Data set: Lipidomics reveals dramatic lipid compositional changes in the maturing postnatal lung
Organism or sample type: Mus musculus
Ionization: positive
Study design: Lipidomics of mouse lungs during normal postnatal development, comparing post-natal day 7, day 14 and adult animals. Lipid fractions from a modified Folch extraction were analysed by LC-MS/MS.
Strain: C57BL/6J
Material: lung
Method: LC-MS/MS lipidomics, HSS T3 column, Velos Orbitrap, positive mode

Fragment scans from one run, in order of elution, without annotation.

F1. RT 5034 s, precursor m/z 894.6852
STRONG [above 15% of base peak]: 711.592 835.630 877.827
WEAK [below 15%]: 183.943 339.421 549.482 573.565 575.590 593.436 597.543 599.540 607.706 608.544 621.455 623.650 649.505 709.591 710.482 712.705 809.642 810.677 818.785 834.652 836.624 859.705 876.313 877.017

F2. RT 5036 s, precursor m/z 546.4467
STRONG [above 15% of base peak]: 447.289 487.356 528.322 529.333
WEAK [below 15%]: 123.090 128.048 235.210 248.207 269.131 285.049 289.199 294.189 295.258 306.235 310.197 382.787 397.211 398.900 400.274 419.290 427.132 428.392 442.478 461.253 469.314 470.321 472.339 473.308 486.361 488.359 489.231 490.383 502.119 505.093 510.455 530.181

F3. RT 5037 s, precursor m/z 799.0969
STRONG [above 15% of base peak]: 183.981 657.599 658.617 738.666 739.552 740.554 741.595 755.598 756.546 780.584 781.622
WEAK [below 15%]: 185.073 323.197 414.404 429.084 495.412 496.288 497.470 517.312 525.552 542.805 571.354 587.171 598.569 599.540 604.861 614.708 616.770 629.709 675.533 701.534 711.091 714.328 725.423 747.524 766.701

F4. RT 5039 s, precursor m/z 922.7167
STRONG [above 15% of base peak]: 575.497 577.533 625.606 649.570 837.693 905.742
WEAK [below 15%]: 227.112 293.227 311.198 321.211 337.318 576.528 578.373 597.702 599.602 601.507 602.900 603.648 607.593 617.480 623.532 627.635 663.781 677.643 686.572 737.770 757.529 838.668 839.850 840.692 862.772 863.836 864.779 887.932 904.838 906.722

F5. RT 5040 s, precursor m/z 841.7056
STRONG [above 15% of base peak]: 183.974 756.555 782.671 823.655 841.701
WEAK [below 15%]: 184.932 437.225 493.460 495.557 496.489 517.362 575.889 605.526 648.128 655.737 656.655 658.650 668.371 672.413 693.578 696.491 701.672 711.453 749.742 753.474 754.712 757.450 764.481 765.763 767.687 781.663 783.876 805.666 806.593 809.395 824.657

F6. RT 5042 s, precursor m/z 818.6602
STRONG [above 15% of base peak]: 183.980 184.946 801.598
WEAK [below 15%]: 186.040 223.055 263.205 418.469 478.287 485.527 503.386 520.489 521.452 522.624 562.425 563.482 573.550 574.567 582.691 601.570 602.517 634.593 636.468 637.415 664.470 678.514 679.572 689.492 745.411 759.690 760.516 761.599 776.660 783.678 784.628 785.772 802.721

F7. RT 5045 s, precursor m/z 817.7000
STRONG [above 15% of base peak]: 184.012 799.695
WEAK [below 15%]: 185.008 185.983 496.449 655.605 676.653 677.620 687.428 757.638 758.543 759.554 774.606 775.588 798.776 800.725

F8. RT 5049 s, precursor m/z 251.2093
STRONG [above 15% of base peak]: 124.058 139.135 154.099 180.127 191.075 193.084 194.105 233.134 234.153
WEAK [below 15%]: 98.127 113.141 117.116 123.092 126.113 135.115 137.156 138.033 140.118 141.100 150.969 152.103 153.086 155.099 163.093 167.079 175.049 176.836 178.063 179.153 192.025 195.063 204.918 208.248 209.080 215.153 217.143

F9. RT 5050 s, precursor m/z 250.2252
STRONG [above 15% of base peak]: 138.063 140.139 153.121 178.139 179.166 190.125 193.108
WEAK [below 15%]: 111.114 112.017 113.131 124.128 125.127 139.067 152.047 153.883 164.215 165.036 170.173 176.132 181.057 189.079 191.228 192.189 194.024 204.235 207.162 208.243 214.086 214.957 232.180 233.176 241.988

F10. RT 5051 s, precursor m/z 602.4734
STRONG [above 15% of base peak]: 95.085 100.111 109.101 111.117 121.100 123.079 135.927 149.131 170.116 214.969 453.240 517.259

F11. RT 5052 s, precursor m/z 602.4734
STRONG [above 15% of base peak]: 156.188 543.407 544.313 584.537 585.481 586.493
WEAK [below 15%]: 142.103 163.076 254.054 265.147 279.090 281.062 285.118 333.249 339.378 343.846 347.762 355.198 356.228 369.200 378.235 415.256 447.370 461.865 485.335 503.344 515.436 526.489 528.477 530.684 531.626 542.340 545.033 556.460 567.044 593.385

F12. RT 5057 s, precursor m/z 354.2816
STRONG [above 15% of base peak]: 103.087 175.089 337.195
WEAK [below 15%]: 294.144 312.336 336.161
